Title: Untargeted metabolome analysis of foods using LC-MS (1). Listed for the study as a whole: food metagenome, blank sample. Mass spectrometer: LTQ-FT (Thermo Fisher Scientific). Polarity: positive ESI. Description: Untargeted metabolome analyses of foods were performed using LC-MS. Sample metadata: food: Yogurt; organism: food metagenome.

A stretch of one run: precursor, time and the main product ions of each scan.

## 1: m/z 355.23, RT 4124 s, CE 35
199.1027 9
209.0839 6
213.1622 9
227.1862 12
241.2458 11
245.0915 6
259.2118 7
313.7999 22
319.3012 30
337.1722 100

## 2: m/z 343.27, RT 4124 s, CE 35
247.1001 3
307.2964 5
325.3801 100

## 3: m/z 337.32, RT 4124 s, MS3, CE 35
208.9762 12
225.2775 6
227.2962 7
243.2823 5
261.3373 5
267.3865 7
279.2849 9
281.3591 6
309.4290 5
319.2741 100

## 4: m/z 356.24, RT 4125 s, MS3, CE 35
160.2337 8
214.2573 11
227.0100 12
228.1960 17
238.3146 7
242.2068 12
296.5381 7
310.2223 11
320.3323 41
338.2242 100

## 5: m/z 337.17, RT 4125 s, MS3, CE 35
84.6563 37
194.8494 19
197.2231 18
243.0659 20
259.3705 10
261.0650 12
291.1147 31
293.3629 18
301.2805 12
319.3493 100

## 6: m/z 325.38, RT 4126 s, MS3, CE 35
115.0367 6
121.1801 6
123.1607 5
156.7957 9
183.1629 7
185.0321 12
199.2550 5
265.0958 9
289.1486 9
307.2987 100

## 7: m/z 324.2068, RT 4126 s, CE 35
212.1131 3
268.2349 100

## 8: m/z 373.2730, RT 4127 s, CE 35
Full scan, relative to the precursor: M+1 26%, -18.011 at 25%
320.3952 6
325.1384 5
338.1883 9
356.3739 100

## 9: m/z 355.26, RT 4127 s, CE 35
213.2661 10
227.2463 9
241.2181 13
245.2841 6
255.2974 5
259.1834 7
299.2683 7
314.0067 15
319.3135 25
337.3038 100

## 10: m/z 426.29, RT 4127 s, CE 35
355.3833 10
373.2430 100
390.4179 6
391.1275 12
408.4945 2

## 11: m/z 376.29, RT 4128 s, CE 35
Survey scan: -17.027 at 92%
167.0600 18
225.0401 13
271.3368 21
304.0572 17
309.2603 11
327.2649 49
341.3051 81
357.7407 19
358.3744 92
359.2069 100

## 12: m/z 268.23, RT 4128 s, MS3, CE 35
212.0421 100
252.1505 4
